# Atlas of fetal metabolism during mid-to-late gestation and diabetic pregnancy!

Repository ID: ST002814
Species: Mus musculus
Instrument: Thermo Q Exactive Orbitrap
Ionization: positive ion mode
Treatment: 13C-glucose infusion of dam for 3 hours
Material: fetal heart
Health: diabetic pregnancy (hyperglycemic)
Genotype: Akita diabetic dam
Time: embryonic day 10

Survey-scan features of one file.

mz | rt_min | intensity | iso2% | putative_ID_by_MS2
324.6215 | 1.43 | 4.0e5 | - |
290.7921 | 1.43 | 3.2e5 | - |
502.3176 | 1.47 | 1.5e8 | - |
638.3384 | 1.47 | 2.1e7 | 8 |
768.5705 | 1.47 | 7.3e6 | 13 |
300.1994 | 1.47 | 5.3e6 | - |
256.8511 | 1.47 | 5.1e6 | - |
441.7889 | 1.47 | 4.4e6 | - |
918.5789 | 1.47 | 4.4e6 | 13 |
902.5832 | 1.47 | 4.3e6 | 32 |
806.5712 | 1.47 | 3.2e6 | - |
526.3624 | 1.47 | 3.1e6 | - |
583.3786 | 1.47 | 2.6e6 | - |
621.3113 | 1.47 | 2.6e6 | - |
810.6021 | 1.47 | 2.1e6 | - |
434.7813 | 1.47 | 2.0e6 | - |
544.3647 | 1.47 | 1.9e6 | - |
445.6370 | 1.47 | 1.8e6 | - |
527.3381 | 1.47 | 1.6e6 | - |
467.2800 | 1.47 | 1.5e6 | - |
483.6481 | 1.47 | 1.4e6 | - |
336.5684 | 1.47 | 1.3e6 | - |
383.7651 | 1.47 | 1.2e6 | - |
832.5863 | 1.47 | 1.2e6 | - |
900.5690 | 1.47 | 1.2e6 | - |
540.4274 | 1.47 | 1.2e6 | - |
628.1965 | 1.47 | 1.1e6 | - |
530.3490 | 1.47 | 8.7e5 | - |
491.7971 | 1.47 | 8.6e5 | - |
667.9516 | 1.47 | 7.8e5 | - |
834.6017 | 1.47 | 7.3e5 | - |
419.7754 | 1.47 | 7.2e5 | - |
632.3966 | 1.47 | 6.3e5 | - |
568.4584 | 1.47 | 6.2e5 | - |
540.0298 | 1.47 | 6.1e5 | - |
522.2499 | 1.47 | 5.7e5 | - |
189.1126 | 1.47 | 5.7e5 | - |
576.3708 | 1.47 | 5.5e5 | - |
463.7843 | 1.47 | 5.3e5 | - |
338.3423 | 1.47 | 5.3e5 | - |
554.1777 | 1.47 | 5.1e5 | - |
525.3549 | 1.47 | 4.8e5 | - |
498.8052 | 1.47 | 4.4e5 | - |
374.5792 | 1.47 | 4.4e5 | - |
804.5563 | 1.47 | 4.1e5 | - |
521.6589 | 1.47 | 4.0e5 | - |
431.2956 | 1.47 | 3.7e5 | - |
748.5293 | 1.47 | 3.4e5 | - |
444.9652 | 1.47 | 3.3e5 | - |
578.0405 | 1.47 | 3.2e5 | - |
750.5439 | 1.47 | 3.1e5 | - |
876.5630 | 1.47 | 3.1e5 | - |
485.2908 | 1.52 | 2.2e7 | 17 | C29H41O6+
384.7729 | 1.52 | 9.3e6 | - |
782.5712 | 1.52 | 6.3e6 | - |
758.5709 | 1.52 | 5.6e6 | - | PC 34:2, C42H80NO8P [M+H]+
450.3799 | 1.52 | 4.3e6 | - |
766.5578 | 1.52 | 3.6e6 | - |
784.5863 | 1.52 | 3.4e6 | - |
808.5862 | 1.52 | 3.3e6 | - |
756.5551 | 1.52 | 2.4e6 | - |
760.5855 | 1.52 | 2.3e6 | - |
362.7597 | 1.52 | 2.0e6 | - |
310.3110 | 1.52 | 2.0e6 | - |
452.3229 | 1.52 | 1.8e6 | - |
916.5641 | 1.52 | 1.6e6 | - |
337.2015 | 1.52 | 1.6e6 | - |
786.6016 | 1.52 | 1.5e6 | - |
599.3918 | 1.52 | 1.4e6 | - |
730.5392 | 1.52 | 1.3e6 | - |
780.5558 | 1.52 | 1.3e6 | - |
830.5714 | 1.52 | 8.7e5 | - |
149.0957 | 1.52 | 7.8e5 | - |
282.2140 | 1.52 | 7.4e5 | - |
724.9672 | 1.52 | 7.1e5 | - |
403.3427 | 1.52 | 6.8e5 | - |
391.2854 | 1.52 | 6.2e5 | - |
322.1944 | 1.52 | 5.6e5 | - |
282.2493 | 1.52 | 5.1e5 | - |
419.3165 | 1.52 | 5.0e5 | - |
392.7705 | 1.52 | 5.0e5 | - |
704.5234 | 1.52 | 5.0e5 | - |
336.3117 | 1.52 | 4.8e5 | - |
256.1793 | 1.52 | 4.6e5 | - |
438.3798 | 1.52 | 3.8e5 | - |
433.3539 | 1.52 | 3.8e5 | - |
484.3852 | 1.52 | 3.5e5 | - |
464.1971 | 1.52 | 3.5e5 | - |
304.2486 | 1.52 | 3.3e5 | - |
386.2100 | 1.52 | 3.3e5 | - |
84.2850 | 1.52 | 3.2e5 | - |
323.4732 | 1.52 | 3.0e5 | - |
86.9516 | 1.52 | 3.0e5 | - |
282.2796 | 1.56 | 2.9e8 | 2 |
563.5523 | 1.56 | 1.0e8 | 8 |
299.3062 | 1.56 | 1.4e7 | 3 |
466.1765 | 1.56 | 5.7e6 | - |
390.3221 | 1.56 | 3.8e6 | 29 | C21H44NO5+
299.2587 | 1.56 | 3.3e6 | - |
732.5550 | 1.56 | 2.7e6 | 29 |
293.1914 | 1.56 | 2.4e6 | - |
379.2487 | 1.56 | 2.2e6 | - |
591.5836 | 1.56 | 1.5e6 | - |
265.2531 | 1.56 | 1.5e6 | - |
284.2952 | 1.56 | 1.4e6 | - |
422.3482 | 1.56 | 1.4e6 | - |
468.1928 | 1.56 | 1.3e6 | - |
280.3876 | 1.56 | 1.3e6 | - |
373.2956 | 1.56 | 1.2e6 | - |
392.3378 | 1.56 | 9.8e5 | - |
451.1653 | 1.56 | 8.9e5 | - |
355.2850 | 1.56 | 8.8e5 | - |
286.2383 | 1.56 | 8.1e5 | - |
133.1013 | 1.56 | 7.6e5 | - |
362.2907 | 1.56 | 7.2e5 | - |
474.2345 | 1.56 | 6.9e5 | - |
502.1963 | 1.56 | 6.4e5 | - |
444.3330 | 1.56 | 6.2e5 | - |
281.2482 | 1.56 | 6.1e5 | - |
415.3424 | 1.56 | 5.8e5 | - |
557.5055 | 1.56 | 5.5e5 | - |
280.3303 | 1.56 | 5.4e5 | - |
286.2746 | 1.56 | 5.2e5 | - |
504.8512 | 1.56 | 5.0e5 | - |
280.1440 | 1.56 | 5.0e5 | - |
412.7678 | 1.56 | 4.5e5 | - |
426.3438 | 1.56 | 4.5e5 | - |
589.5679 | 1.56 | 4.4e5 | - |
563.9048 | 1.56 | 4.2e5 | - |
498.3650 | 1.56 | 4.1e5 | - |
471.3078 | 1.56 | 3.6e5 | - |
280.2641 | 1.61 | 2.2e8 | 1 |
561.5367 | 1.61 | 5.9e7 | - |
297.2906 | 1.61 | 2.5e7 | - | C18H37N2O+
537.5367 | 1.61 | 1.6e7 | 7 | C34H69N2O2+
559.5211 | 1.61 | 1.1e7 | - |
298.2746 | 1.61 | 1.1e7 | - |
243.1835 | 1.61 | 9.7e6 | - |
263.2375 | 1.61 | 6.7e6 | - | C18H31O+
387.1934 | 1.61 | 5.1e6 | 39 |
271.2274 | 1.61 | 2.6e6 | - |
282.2282 | 1.61 | 2.1e6 | - |
288.2542 | 1.61 | 1.8e6 | - |
416.2291 | 1.61 | 1.5e6 | - |
121.0644 | 1.61 | 1.4e6 | - |
282.3352 | 1.61 | 1.4e6 | - |
888.4913 | 1.61 | 1.3e6 | 53 |
375.3112 | 1.61 | 1.2e6 | - |
404.3023 | 1.61 | 1.0e6 | - |
357.3006 | 1.61 | 1.0e6 | - |
302.2332 | 1.61 | 8.4e5 | - |
285.2065 | 1.61 | 8.4e5 | - |
585.3755 | 1.61 | 7.9e5 | - |
278.1865 | 1.61 | 7.6e5 | - |
313.2380 | 1.61 | 7.5e5 | - |
440.3231 | 1.61 | 5.9e5 | - |
91.2874 | 1.61 | 5.9e5 | - |
70.5692 | 1.61 | 5.5e5 | - |
300.2903 | 1.61 | 5.5e5 | - |
500.3806 | 1.61 | 5.4e5 | - |
281.1025 | 1.61 | 5.3e5 | - |
304.1760 | 1.61 | 5.2e5 | - |
530.2891 | 1.61 | 5.0e5 | - |
279.1598 | 1.61 | 4.9e5 | - |
650.4405 | 1.61 | 4.9e5 | - |
343.1998 | 1.61 | 4.9e5 | - |
754.5392 | 1.61 | 4.9e5 | - |
288.4180 | 1.61 | 4.9e5 | - |
348.3117 | 1.61 | 4.7e5 | - |
449.1501 | 1.61 | 4.5e5 | - |
253.2167 | 1.61 | 4.5e5 | - |
563.6989 | 1.61 | 4.4e5 | - |
619.6149 | 1.61 | 4.4e5 | - |
83.0854 | 1.61 | 4.3e5 | - |
70.0653 | 1.61 | 4.1e5 | - |
282.2540 | 1.61 | 4.0e5 | - |
331.2850 | 1.61 | 3.7e5 | - |
292.2852 | 1.61 | 3.4e5 | - |
730.4225 | 1.61 | 3.4e5 | - |
404.2076 | 1.65 | 2.1e8 | 4 | C22H30NO6+
387.1810 | 1.65 | 5.5e7 | 4 |
316.3216 | 1.65 | 3.4e7 | 2 | C19H42NO2+
256.2640 | 1.65 | 1.6e7 | - |
296.2590 | 1.65 | 9.2e6 | - |
316.2853 | 1.65 | 7.8e6 | - |
278.2486 | 1.65 | 7.6e6 | 16 |
403.1761 | 1.65 | 5.7e6 | 9 |
535.5210 | 1.65 | 4.7e6 | - |
267.1233 | 1.65 | 3.2e6 | - | C14H19O5+
790.3814 | 1.65 | 2.3e6 | - |
485.3595 | 1.65 | 2.3e6 | - |
296.1862 | 1.65 | 2.2e6 | - |
509.5053 | 1.65 | 2.2e6 | - |
330.3371 | 1.65 | 2.2e6 | - |
282.3294 | 1.65 | 1.9e6 | - |
280.3136 | 1.65 | 1.6e6 | - |
668.4534 | 1.65 | 1.5e6 | - |
280.1385 | 1.65 | 1.4e6 | - |
384.2964 | 1.65 | 1.4e6 | - |
330.2644 | 1.65 | 1.3e6 | - |
